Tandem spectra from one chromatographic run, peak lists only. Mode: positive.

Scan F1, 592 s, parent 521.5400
ProductMz Intensity
149.134 5
163.193 18
193.139 7
209.040 8
211.129 78
219.199 57
229.260 8
237.234 47
252.170 11
257.271 6
281.152 49
282.336 43
283.138 100
284.196 10
285.279 54
293.278 9
298.983 8
300.707 22
348.413 5
380.182 7
391.233 5
428.454 13
445.275 7
446.447 34
447.469 29
462.770 5
505.084 63
505.950 5

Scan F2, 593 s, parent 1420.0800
ProductMz Intensity
521.413 41
522.509 2
537.028 3
538.650 13
539.306 39
699.504 3
700.405 3
701.161 3
716.111 3
718.105 100
719.087 10
1059.843 3

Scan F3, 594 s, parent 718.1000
ProductMz Intensity
285.249 100
286.140 17
311.181 74
313.207 5
521.491 45
537.603 5
538.915 57
539.569 15
683.381 2
700.586 15

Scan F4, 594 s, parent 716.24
ProductMz Intensity
217.210 2
235.216 2
283.285 11
285.254 100
309.232 40
311.167 4
438.721 3
505.159 2
519.435 34
536.406 8
537.339 64
552.529 6
553.521 11
554.413 18
555.563 4
663.389 3
681.471 14
698.839 10

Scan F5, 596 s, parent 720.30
ProductMz Intensity
285.224 48
286.278 33
311.259 29
312.190 31
469.422 3
521.480 6
522.457 22
538.312 3
539.916 100
541.360 2
684.473 4
701.887 5

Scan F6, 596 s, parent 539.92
ProductMz Intensity
191.206 3
211.160 13
212.120 8
229.290 7
230.211 5
245.999 3
256.039 5
275.172 2
285.209 57
286.304 30
311.337 60
312.352 31
521.483 34
522.559 100

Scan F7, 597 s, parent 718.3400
ProductMz Intensity
285.263 95
286.336 5
309.284 3
311.256 69
520.703 6
521.465 35
537.778 5
539.026 100
683.510 4

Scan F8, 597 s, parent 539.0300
ProductMz Intensity
177.214 3
211.224 11
219.150 4
229.218 19
236.276 2
237.283 15
255.172 6
285.300 84
286.306 7
311.261 59
312.286 4
447.005 2
520.499 22
521.508 100

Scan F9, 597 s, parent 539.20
ProductMz Intensity
211.021 10
219.146 6
229.240 17
237.232 9
255.279 8
283.307 3
284.330 2
285.236 84
286.304 4
309.286 5
311.238 100
445.390 5
446.461 3
519.468 17
520.984 44
521.595 72

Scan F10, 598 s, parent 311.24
ProductMz Intensity
93.067 5
94.980 9
97.020 8
107.025 4
109.034 14
110.885 6
120.932 14
123.132 12
124.879 3
128.979 2
134.943 22
137.057 7
139.066 5
149.018 18
153.096 4
163.186 11
171.084 2
177.098 3
185.091 3
199.164 4
219.175 51
237.155 100
255.187 21

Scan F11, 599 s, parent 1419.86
ProductMz Intensity
519.505 12
520.401 9
521.407 75
522.588 18
523.838 3
535.852 2
537.038 10
538.550 30
539.409 40
681.666 3
682.372 4
683.594 5
699.825 17
700.891 5
701.851 9
715.677 10
716.315 36
717.298 71
718.391 100
719.269 40
720.004 3
1090.024 2
1190.171 3

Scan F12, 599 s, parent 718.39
ProductMz Intensity
283.285 4
285.124 73
286.290 27
309.929 31
311.372 65
493.810 7
519.279 2
521.501 35
538.378 99
539.232 100
699.936 13

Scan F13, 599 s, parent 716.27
ProductMz Intensity
283.223 10
285.209 100
309.220 38
311.361 11
519.465 38
536.056 6
537.194 55
681.455 12
698.873 4

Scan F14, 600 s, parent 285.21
ProductMz Intensity
80.965 23
84.988 6
88.917 8
95.016 62
97.022 19
99.084 7
102.994 13
109.034 48
110.935 38
123.086 39
137.163 34
149.193 4
150.906 3
187.123 8
193.227 8
211.211 48
229.289 100

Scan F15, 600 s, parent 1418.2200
ProductMz Intensity
457.141 6
501.296 3
519.400 33
521.378 12
522.600 9
527.308 3
536.705 16
537.524 15
538.955 6
539.739 4
681.277 7
699.184 3
716.247 100
717.568 22
718.305 47
723.682 5
1218.449 6
1288.125 2
1348.989 7

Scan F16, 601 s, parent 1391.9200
ProductMz Intensity
447.545 4
493.486 48
494.566 9
495.462 14
511.057 41
513.148 12
519.401 26
521.401 42
537.161 42
538.192 12
539.103 44
655.320 5
672.502 5
673.192 8
675.128 2
681.746 2
683.669 3
690.258 100
691.825 13
692.532 2
699.474 6
700.486 5
701.205 12
715.525 8
716.320 39
717.551 20
718.247 82

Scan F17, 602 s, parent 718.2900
ProductMz Intensity
283.223 3
285.173 100
286.320 20
309.223 12
311.273 50
312.390 2
519.427 6
520.509 15
521.484 24
537.016 9
538.090 33
539.191 72
682.474 3
683.543 4
699.391 3
701.088 4

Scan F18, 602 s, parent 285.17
ProductMz Intensity
78.937 3
81.023 23
81.918 2
82.954 5
85.090 8
88.939 9
92.997 2
94.994 63
95.889 5
96.995 20
98.972 2
103.072 8
109.035 46
110.023 4
111.038 25
111.940 2
117.102 4
123.083 32
131.060 4
137.017 13
138.031 3
148.986 5
151.158 4
193.196 10
211.074 33
212.132 9
229.142 100
230.226 14

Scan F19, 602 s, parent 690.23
ProductMz Intensity
283.281 64
285.252 100
493.487 40
510.441 14
511.241 93
655.494 5
672.695 12

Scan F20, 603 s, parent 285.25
ProductMz Intensity
81.051 22
84.984 9
89.022 7
90.901 4
92.958 4
95.000 68
96.951 44
103.004 23
108.913 46
111.128 5
117.044 3
123.043 29
137.093 14
140.963 2
193.026 3
211.203 52
229.204 100

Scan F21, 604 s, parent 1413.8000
ProductMz Intensity
418.300 11
547.576 9
553.156 8
563.512 20
633.848 10
709.550 26
710.542 68
711.418 95
712.797 14
722.644 9
723.761 84
725.003 69
725.816 59
726.741 19
738.408 14
740.834 13
833.936 32
879.220 10
1021.229 12
1054.511 23
1061.699 72
1062.916 100
1063.529 18
1132.292 9
1141.929 15
1211.365 15
1364.490 32
1375.600 12

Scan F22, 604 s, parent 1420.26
ProductMz Intensity
519.565 3
520.670 8
521.591 42
522.570 4
523.593 2
537.352 7
538.626 18
539.291 42
540.500 5
699.113 5
700.414 14
701.156 3
716.247 12
717.297 18
718.207 100
719.324 10
720.278 6
721.570 13
1382.354 3

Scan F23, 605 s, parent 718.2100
ProductMz Intensity
285.188 100
286.294 17
310.126 7
311.327 100
312.369 16
493.432 2
519.477 5
520.417 8
521.434 28
537.549 5
538.905 84
539.680 4
646.688 9
683.549 11
700.403 10

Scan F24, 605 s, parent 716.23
ProductMz Intensity
283.167 9
285.224 100
309.255 40
311.177 8
518.823 4
519.448 35
536.253 9
537.160 53
681.599 8
699.176 3

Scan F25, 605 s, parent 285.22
ProductMz Intensity
81.026 31
83.018 4
84.897 3
88.994 4
93.011 3
95.038 47
96.975 21
98.959 4
102.987 10
108.991 37
111.067 15
116.973 4
123.102 44
137.105 12
151.090 4
193.201 8
211.183 42
229.270 100

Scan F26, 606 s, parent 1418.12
ProductMz Intensity
518.959 3
519.581 36
520.825 8
521.511 25
536.110 4
536.774 10
537.446 27
538.601 9
539.281 26
681.543 4
683.110 2
698.688 7
700.542 5
701.148 3
716.194 100
717.382 13
718.266 72

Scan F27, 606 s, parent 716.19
ProductMz Intensity
283.167 10
285.334 74
309.176 86
519.492 100
535.578 2
536.810 50
537.602 36

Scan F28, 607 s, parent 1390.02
ProductMz Intensity
447.474 2
493.510 33
505.735 2
510.958 12
511.578 6
519.626 20
536.884 13
537.598 12
663.771 4
672.253 5
673.238 6
681.403 5
687.873 2
690.135 35
690.807 5
695.885 4
696.592 3
698.728 5
699.456 6
713.552 2
716.273 100
723.730 6
888.730 3
1107.517 3
1110.386 3
1194.353 3
1302.867 4
1331.132 2

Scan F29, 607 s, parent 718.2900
ProductMz Intensity
283.333 3
285.179 100
286.276 25
309.263 14
311.271 46
312.328 3
519.450 6
520.466 19
521.485 26
537.274 10
538.207 36
539.196 59
682.439 6
683.569 6
700.147 5
701.024 2

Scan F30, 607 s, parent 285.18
ProductMz Intensity
80.968 27
81.969 3
82.966 8
85.005 5
89.049 8
92.896 7
95.038 72
96.100 7
96.984 29
101.084 3
103.034 13
109.074 52
110.047 3
111.035 24
111.999 2
123.095 45
124.033 4
131.035 5
137.110 29
143.104 3
151.095 4
174.223 2
193.145 8
211.009 38
212.137 10
229.248 100
230.216 27

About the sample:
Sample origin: Prochlorococcus marinus
MS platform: LTQ XL
Preparation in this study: Total lipid extract of culture; LTQ XL mass spectrometry, positive ion mode.
Material: culture cells
Extract: total lipid extract
Strain: MIT 9215
Method: LTQ XL, positive mode
Project: Prochlorococcus marinus str. MIT 9215 TLE positive mode
Repository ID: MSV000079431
